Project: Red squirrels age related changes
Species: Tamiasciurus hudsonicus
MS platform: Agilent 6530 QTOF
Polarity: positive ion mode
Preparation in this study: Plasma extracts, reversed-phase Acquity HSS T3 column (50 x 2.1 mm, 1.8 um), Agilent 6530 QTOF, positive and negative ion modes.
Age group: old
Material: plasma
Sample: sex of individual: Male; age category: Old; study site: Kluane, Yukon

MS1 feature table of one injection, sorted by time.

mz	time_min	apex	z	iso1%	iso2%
891.733	23.71	3.9e3	-	-	-
873.771	23.71	3.7e3	-	-	-
939.761	23.71	3.2e3	1	84	-
898.772	23.72	7.9e3	1	44	-
927.744	23.72	6.9e3	-	-	-
630.448	23.72	6.6e3	-	-	-
419.767	23.72	6.3e3	2	60	-
608.997	23.72	2.9e3	-	-	-
925.764	23.72	2.9e3	-	-	-
144.972	23.72	2.7e3	-	-	-
820.550	23.72	5.6e3	-	-	-
934.790	23.72	4.7e3	-	-	-
631.475	23.72	3.3e3	-	-	-
935.760	23.72	2.9e3	-	-	-
909.777	23.72	2.6e3	1	91	-
896.768	23.73	1.2e4	-	-	-
828.606	23.73	3.7e3	-	-	-
718.591	23.73	3.5e3	1	65	-
929.761	23.73	3.0e3	1	62	-
437.360	23.73	2.9e3	-	-	-
473.361	23.73	2.9e3	-	-	-
290.926	23.74	2.8e3	-	-	-
581.454	23.75	1.1e4	1	40	-
740.561	23.75	6.6e3	1	50	-
849.593	23.75	4.1e3	-	-	-
848.579	23.76	9.2e3	-	-	-
750.544	23.76	7.4e3	1	56	-
720.526	23.76	4.7e3	-	-	-
728.536	23.76	3.7e3	-	-	-
785.542	23.76	3.4e3	-	-	-
870.565	23.76	3.2e3	1	61	-
846.564	23.77	1.3e4	1	54	-
379.244	23.77	7.4e3	2	45	-
781.516	23.77	3.6e3	-	-	-
634.480	23.77	3.1e3	-	-	-
129.978	23.77	3.0e3	-	-	-
791.537	23.77	2.7e3	1	76	-
492.407	23.78	6.1e3	1	35	-
520.441	23.78	4.0e3	-	-	-
475.376	23.78	4.0e3	-	-	-
884.603	23.79	5.9e3	1	57	-
650.511	23.79	5.6e3	1	49	-
133.930	23.79	4.9e3	-	-	-
139.984	23.79	3.7e3	-	-	-
97.969	23.79	2.7e3	-	-	-
927.529	23.79	2.7e3	1	72	47
796.541	23.80	1.0e4	1	54	-
182.969	23.80	8.2e3	-	-	-
185.988	23.80	4.7e3	-	-	-
144.969	23.80	2.9e3	-	-	-
743.568	23.81	1.4e4	1	50	16
625.412	23.81	1.3e4	1	42	18
380.268	23.81	6.0e3	2	46	-
406.760	23.81	3.0e3	-	-	-
897.765	23.82	1.1e4	-	-	-
657.506	23.82	6.9e3	1	52	23
933.786	23.82	6.4e3	-	-	-
731.566	23.82	6.3e3	1	49	-
908.774	23.82	4.7e3	-	-	-
928.748	23.82	4.5e3	-	-	-
631.490	23.82	4.5e3	1	45	-
700.536	23.82	3.7e3	-	-	-
924.793	23.82	3.4e3	-	-	-
852.571	23.82	2.7e3	-	-	-
753.544	23.82	2.7e3	-	-	-
738.547	23.82	5.5e3	-	-	-
599.434	23.82	5.5e3	-	-	-
698.568	23.82	3.2e3	-	-	-
893.709	23.82	2.9e3	-	-	-
653.477	23.83	9.5e3	1	49	22
169.984	23.83	7.7e3	-	-	-
138.972	23.83	5.2e3	-	-	-
155.003	23.83	3.6e3	-	-	-
664.600	23.83	3.3e3	-	-	-
906.756	23.83	2.8e3	-	-	-
892.740	23.83	2.7e3	-	-	-
699.558	23.83	2.7e3	-	-	-
705.558	23.83	2.6e3	-	-	-
677.558	23.84	7.1e3	-	-	-
666.617	23.84	4.9e3	1	45	-
485.360	23.84	4.5e3	1	32	-
531.405	23.84	3.9e3	-	-	-
396.747	23.84	3.2e3	-	-	-
167.067	23.84	2.7e3	-	-	-
139.981	23.85	3.0e3	-	-	-
923.768	23.85	3.0e3	-	-	-
453.336	23.86	1.3e4	1	35	11
797.555	23.86	3.7e3	-	-	-
791.509	23.86	2.7e3	-	-	-
741.550	23.87	8.0e3	-	-	-
559.400	23.87	7.0e3	-	-	-
784.511	23.87	6.5e3	1	62	-
850.563	23.87	6.0e3	1	55	-
755.032	23.87	5.1e3	-	-	-
773.523	23.87	3.8e3	-	-	-
708.531	23.87	3.7e3	-	-	-
625.910	23.87	3.4e3	-	-	-
568.383	23.87	3.3e3	2	67	-
810.579	23.87	3.3e3	1	74	57
373.245	23.87	3.3e3	-	-	-
714.542	23.87	3.1e3	1	41	-
709.548	23.87	2.7e3	-	-	-
481.369	23.87	1.7e4	1	32	14
364.258	23.87	1.2e4	2	51	-
762.559	23.87	4.5e3	-	-	-
393.756	23.87	3.8e3	-	-	-
788.559	23.87	3.2e3	-	-	-
459.386	23.88	4.2e3	-	-	-
677.544	23.88	3.1e3	-	-	-
915.741	23.89	1.7e4	1	71	-
766.538	23.89	8.0e3	1	49	-
421.755	23.89	4.2e3	-	-	-
492.442	23.89	3.0e3	-	-	-
727.573	23.90	1.1e4	1	51	21
189.638	23.90	1.0e4	2	26	-
676.530	23.90	5.2e3	-	-	-
263.682	23.90	4.3e3	-	-	-
169.125	23.90	3.6e3	-	-	-
601.514	23.90	3.1e3	1	49	-
620.493	23.91	1.6e4	1	45	-
585.361	23.91	1.0e4	-	-	-
442.323	23.91	6.9e3	2	52	-
74.097	23.91	5.7e3	-	-	-
516.365	23.91	4.5e3	2	74	-
579.454	23.91	4.1e3	-	-	-
789.568	23.91	4.1e3	-	-	-
763.522	23.91	3.9e3	-	-	-
299.294	23.91	3.0e3	-	-	-
525.362	23.91	2.7e3	-	-	-
839.570	23.92	1.3e4	2	114	-
848.564	23.92	1.1e4	2	80	-
566.876	23.92	8.8e3	-	-	-
322.680	23.92	8.3e3	2	40	-
575.361	23.92	6.8e3	2	64	-
631.354	23.92	6.4e3	-	-	-
434.143	23.92	4.7e3	1	37	-
682.483	23.92	4.5e3	-	-	-
323.677	23.92	4.3e3	-	-	-
576.860	23.92	3.9e3	-	-	-
688.331	23.92	3.7e3	1	62	-
379.218	23.92	2.8e3	-	-	-
751.546	23.92	2.8e3	-	-	-
343.193	23.92	2.8e3	-	-	-
969.148	23.92	2.8e3	-	-	-
851.060	23.92	2.7e3	-	-	-
831.573	23.92	1.7e4	2	105	-
841.065	23.92	1.2e4	2	85	-
649.330	23.92	9.5e3	1	37	51
313.690	23.92	6.6e3	2	39	-
750.553	23.92	4.5e3	-	-	-
960.148	23.92	3.3e3	-	-	-
567.867	23.93	5.0e3	2	86	-
419.351	23.93	3.4e3	-	-	-
815.578	23.94	1.7e4	2	113	-
558.377	23.94	1.3e4	2	74	-
952.151	23.94	3.5e3	2	131	-
827.062	23.94	2.8e3	-	-	-
672.337	23.95	7.5e3	1	50	-
626.330	23.95	5.7e3	-	-	-
315.679	23.95	4.5e3	2	37	-
627.335	23.95	4.4e3	1	46	-
590.477	23.95	4.3e3	1	44	-
537.417	23.95	3.5e3	1	39	-
915.141	23.95	2.8e3	2	114	-
633.334	23.96	1.2e4	1	42	51
615.359	23.96	1.0e4	1	38	-
314.681	23.96	9.0e3	2	41	-
431.354	23.96	8.7e3	-	-	-
550.882	23.96	8.5e3	-	-	-
562.449	23.96	4.4e3	1	42	-
305.695	23.96	3.9e3	-	-	-
940.147	23.96	3.3e3	2	112	-
786.592	23.96	3.1e3	1	47	-
742.540	23.97	1.2e4	1	50	-
453.335	23.97	1.1e4	-	-	-
752.523	23.97	1.1e4	1	48	-
700.565	23.97	4.1e3	-	-	-
386.123	23.97	3.7e3	-	-	-
726.543	23.98	1.6e4	1	54	-
722.554	23.98	4.9e3	-	-	-
674.951	23.98	3.7e3	2	89	-
715.576	23.99	9.5e3	1	49	16
768.554	23.99	8.0e3	1	51	21
748.527	23.99	4.4e3	-	-	-
764.531	23.99	2.9e3	1	64	-
827.552	24.00	9.5e3	-	-	-
738.518	24.00	5.9e3	1	48	-
418.742	24.00	4.0e3	-	-	-
615.260	24.01	3.6e3	-	-	-
737.556	24.01	3.1e3	-	-	-
800.025	24.01	2.8e3	-	-	-
671.573	24.02	1.8e4	1	43	19
877.726	24.02	1.3e4	1	59	-
879.738	24.02	7.4e3	1	53	-
174.958	24.02	6.5e3	-	-	-
860.497	24.02	5.8e3	1	54	50
167.010	24.02	5.0e3	-	-	-
897.760	24.02	4.6e3	-	-	-
870.521	24.02	4.2e3	1	68	-
896.766	24.02	3.9e3	-	-	-
